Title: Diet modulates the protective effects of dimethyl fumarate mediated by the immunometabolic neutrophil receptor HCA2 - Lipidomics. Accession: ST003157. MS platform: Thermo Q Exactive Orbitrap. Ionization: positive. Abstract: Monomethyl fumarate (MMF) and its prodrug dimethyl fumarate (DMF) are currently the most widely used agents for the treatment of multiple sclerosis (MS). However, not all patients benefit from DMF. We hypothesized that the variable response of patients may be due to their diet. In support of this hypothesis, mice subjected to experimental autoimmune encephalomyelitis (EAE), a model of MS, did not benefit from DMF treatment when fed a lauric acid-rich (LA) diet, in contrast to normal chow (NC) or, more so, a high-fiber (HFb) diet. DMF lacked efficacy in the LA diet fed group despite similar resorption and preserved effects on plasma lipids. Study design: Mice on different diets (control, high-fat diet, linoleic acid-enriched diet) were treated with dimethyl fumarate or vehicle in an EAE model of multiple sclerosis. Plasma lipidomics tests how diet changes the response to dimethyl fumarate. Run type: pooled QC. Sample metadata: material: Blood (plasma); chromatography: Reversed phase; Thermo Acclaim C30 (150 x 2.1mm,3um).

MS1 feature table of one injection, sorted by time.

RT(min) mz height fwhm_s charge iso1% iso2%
22.03 968.899 5.3e5 14 - - -
22.03 1322.175 2.4e5 14 - - -
22.08 1312.192 2.1e6 14 1 101 50
22.08 1286.179 1.7e6 9 1 99 47
22.08 1012.928 1.0e6 24 1 66 -
22.08 886.864 3.3e5 11 - - -
22.08 1359.270 2.9e5 19 - - -
22.13 948.899 2.6e6 13 1 62 -
22.13 922.884 2.3e6 13 1 59 -
22.13 974.914 1.5e6 16 1 66 -
22.13 1000.930 8.0e5 13 1 76 -
22.13 970.921 7.6e5 10 1 66 -
22.13 860.847 6.7e5 11 1 63 -
22.13 953.855 6.5e5 10 1 70 -
22.13 834.831 6.0e5 11 - - -
22.13 927.840 5.4e5 10 1 61 -
22.13 646.624 4.4e5 26 - - -
22.13 808.815 3.5e5 10 - - -
22.13 839.787 3.3e5 10 - - -
22.13 901.863 2.7e5 10 - - -
22.13 866.808 2.1e5 10 - - -
22.17 892.875 4.1e6 7 1 62 20
22.17 897.830 3.7e6 9 1 60 -
22.17 619.605 3.4e6 13 1 44 -
22.17 918.890 2.9e6 12 1 67 22
22.17 944.905 2.0e6 13 1 69 -
22.17 949.861 1.3e6 12 1 77 25
22.17 647.636 9.1e5 20 1 47 -
22.17 979.871 4.6e5 10 1 71 -
22.17 875.849 3.3e5 7 1 61 -
22.17 975.876 3.0e5 13 1 73 -
22.21 923.846 2.5e6 13 1 66 22
22.21 871.815 2.2e6 10 1 63 19
22.21 866.859 1.8e6 7 1 63 22
22.21 621.621 1.5e6 12 1 41 9
22.21 874.862 1.6e5 12 - - -
22.21 842.830 1.2e5 399 - - -
22.25 701.625 4.0e5 11 1 52 -
22.25 1041.967 1.5e5 14 - - -
22.25 853.805 1.4e5 11 1 67 -
22.27 962.917 3.6e6 12 1 68 25
22.27 967.873 1.4e6 12 1 62 -
22.27 1019.904 4.4e5 12 1 55 -
22.27 1066.979 2.0e5 10 1 74 -
22.30 988.933 2.9e6 12 1 70 -
22.30 936.902 2.9e6 10 1 62 21
22.30 1014.948 1.1e6 12 1 72 -
22.30 993.888 9.5e5 12 1 64 -
22.30 941.857 9.4e5 10 1 62 21
22.30 1354.244 7.0e5 10 1 102 50
22.30 1349.287 5.2e5 8 1 99 59
22.30 2007.858 2.5e5 9 - - -
22.30 911.847 2.4e5 10 1 52 -
22.30 633.618 1.4e5 8 - - -
22.32 1980.842 1.9e6 6 1 137 101
22.32 675.609 1.1e6 8 1 48 14
22.32 670.654 1.0e6 8 1 49 -
22.32 1306.248 8.8e5 8 1 100 53
22.32 1975.892 8.6e5 6 1 142 106
22.32 1979.819 2.7e5 10 - - -
22.32 906.891 2.6e5 10 1 71 -
22.32 1040.964 2.1e5 14 - - -
22.32 958.922 1.3e5 10 1 66 -
22.32 1348.197 1.3e5 11 1 88 81
22.32 276.197 1.2e5 54 - - -
22.35 1263.196 1.4e6 8 1 97 48
22.35 888.881 2.2e5 10 1 62 -
22.35 607.606 2.1e5 10 1 48 -
22.35 885.831 2.1e5 8 1 62 -
22.35 880.878 1.9e5 8 1 61 29
22.35 932.908 1.8e5 14 1 66 -
22.35 996.939 1.3e5 19 1 61 -
22.38 950.918 1.1e6 13 1 65 20
22.38 976.933 1.1e6 12 1 61 -
22.38 946.924 1.1e6 14 1 69 18
22.38 1002.949 5.4e5 12 1 70 -
22.38 673.654 3.2e5 10 1 49 -
22.38 862.865 2.9e5 10 1 58 20
22.38 1268.151 2.8e5 7 1 94 -
22.38 1028.964 2.1e5 12 1 79 -
22.38 867.821 1.7e5 12 1 64 -
22.38 706.854 1.2e5 355 - - -
22.41 951.878 7.2e5 16 1 70 24
22.41 955.873 3.7e5 13 1 65 23
22.41 981.890 3.3e5 10 1 67 -
22.41 1342.246 1.7e5 10 - - -
22.41 1007.905 1.7e5 13 1 75 -
22.44 647.638 9.0e5 10 1 47 -
22.44 972.939 4.4e5 15 1 71 -
22.44 836.849 1.4e5 10 1 66 -
22.46 925.863 1.4e6 10 1 66 20
22.46 920.908 1.4e6 10 1 66 21
22.46 977.894 2.9e5 14 1 75 -
22.46 675.668 1.3e5 8 1 51 -
22.46 885.905 1.2e5 59 - - -
22.49 621.623 1.3e6 10 1 44 9
22.49 899.847 1.0e6 9 1 60 19
22.49 894.893 8.5e5 9 1 65 21
22.49 1068.998 2.4e5 12 1 76 -
22.49 941.964 1.3e5 113 - - -
22.52 1016.967 7.2e5 12 1 69 28
22.52 316.189 4.3e5 878 1 19 -
22.52 1042.982 3.6e5 12 1 79 -
22.52 649.655 2.9e5 9 1 52 -
22.52 1021.922 2.8e5 13 1 70 -
22.55 990.951 1.3e6 10 1 68 25
22.55 995.906 5.1e5 10 1 65 24
22.55 1095.014 3.3e5 9 1 79 34
22.55 1047.936 1.5e5 12 1 69 -
22.55 1099.970 1.4e5 9 1 77 -
22.58 965.938 5.7e5 12 1 34 -
22.58 969.891 3.5e5 11 1 63 22
22.63 1331.261 5.3e5 9 1 103 56
22.63 1336.214 1.5e5 9 1 105 61
22.63 1083.015 1.1e5 10 1 92 -
22.66 1030.982 1.8e5 15 1 81 -
22.66 1056.997 1.4e5 11 1 80 -
22.68 1004.966 2.5e5 13 1 73 -
22.70 978.950 2.9e5 15 1 64 22
22.70 974.956 2.1e5 16 1 66 -
22.70 979.910 1.6e5 16 1 73 -
22.70 1109.030 1.3e5 10 1 75 -
22.70 983.905 1.2e5 15 1 65 -
22.75 948.939 4.1e5 10 1 69 26
22.75 675.669 1.7e5 12 1 52 -
22.77 953.895 4.4e5 9 1 66 21
22.80 1044.998 4.7e5 12 1 74 26
22.80 1071.014 3.9e5 12 1 73 30
22.80 1097.029 3.7e5 9 1 78 32
22.80 927.878 3.4e5 9 1 65 21
22.80 649.655 3.3e5 10 1 43 -
22.80 1049.953 1.8e5 12 1 80 34
22.80 1101.985 1.6e5 10 1 78 34
22.83 1018.982 4.9e5 11 1 72 24
22.83 922.923 2.6e5 9 1 66 24
22.83 1023.937 2.1e5 11 1 61 -
22.83 1075.968 1.6e5 12 1 74 26
22.85 1123.045 2.9e5 11 1 86 32
22.85 1128.000 1.3e5 9 1 80 -
22.87 992.965 3.7e5 11 1 64 22
22.87 997.920 1.4e5 11 1 73 23
22.92 913.934 1.4e5 90 1 66 28
22.92 1059.012 1.3e5 14 1 75 -
22.95 1111.044 1.5e5 9 1 78 -
22.97 1085.028 1.5e5 13 1 75 -
23.09 1073.029 3.7e5 11 1 78 30
23.09 1077.984 1.7e5 11 1 77 28
23.09 981.925 1.2e5 8 1 65 -
23.11 1125.060 3.5e5 10 1 82 39
23.11 1130.015 1.7e5 10 1 82 31
23.11 1103.999 1.6e5 14 1 84 33
23.14 1099.045 3.9e5 11 1 74 34
23.16 1047.013 2.2e5 12 1 79 32
23.21 1020.996 3.4e5 10 1 75 26
23.21 1025.951 1.5e5 10 1 73 31
23.38 1127.075 2.4e5 13 1 82 36
23.38 1132.030 1.2e5 13 1 75 -
23.43 1101.060 2.8e5 10 1 80 27
23.43 1106.015 1.4e5 10 1 82 37
23.96 671.577 1.2e5 6 1 44 -
24.64 413.267 1.2e5 880 - - -
25.66 695.576 3.3e5 6 1 54 -
25.66 874.789 2.9e5 6 1 54 -
25.66 900.805 1.9e5 6 1 58 -
25.66 898.791 1.9e5 6 - - -
25.66 872.773 1.5e5 6 - - -
25.66 829.801 1.4e5 10 - - -
25.66 848.773 1.4e5 6 - - -
25.66 671.576 1.3e5 6 - - -
32.48 593.531 1.5e5 727 - - -
34.07 876.800 1.5e5 7 - - -
35.77 520.527 2.7e5 406 - - -
35.77 605.606 1.6e5 823 - - -
35.79 621.562 1.2e5 730 - - -
35.95 524.522 4.5e5 428 - - -
35.97 664.679 2.0e5 406 - - -
35.97 609.619 1.5e5 359 - - -
36.25 492.496 5.4e5 419 1 38 -
36.28 608.616 2.9e5 406 - - -
36.34 552.553 5.1e5 424 - - -
36.34 692.710 1.4e5 376 - - -
36.37 548.558 1.5e5 376 - - -
36.46 580.585 3.6e5 389 - - -
36.46 553.556 2.2e5 416 1 22 -
36.57 464.464 5.8e5 421 1 38 -
36.59 636.647 2.3e5 410 1 58 -
36.61 525.525 1.8e5 417 - - -
36.61 581.588 1.7e5 385 1 25 -
36.70 510.506 2.2e5 36 - - -
36.70 495.904 2.1e5 20 - - -
36.70 509.920 2.0e5 27 - - -
36.70 482.474 1.6e5 10 - - -
36.70 541.873 1.5e5 11 - - -
36.70 538.538 1.5e5 393 1 41 -
36.70 527.857 1.4e5 6 - - -
36.70 495.868 1.3e5 27 - - -
36.70 758.568 1.3e5 10 - - -
36.70 921.750 1.3e5 10 1 53 -
36.70 566.569 1.2e5 432 - - -
36.70 587.914 1.2e5 8 - - -
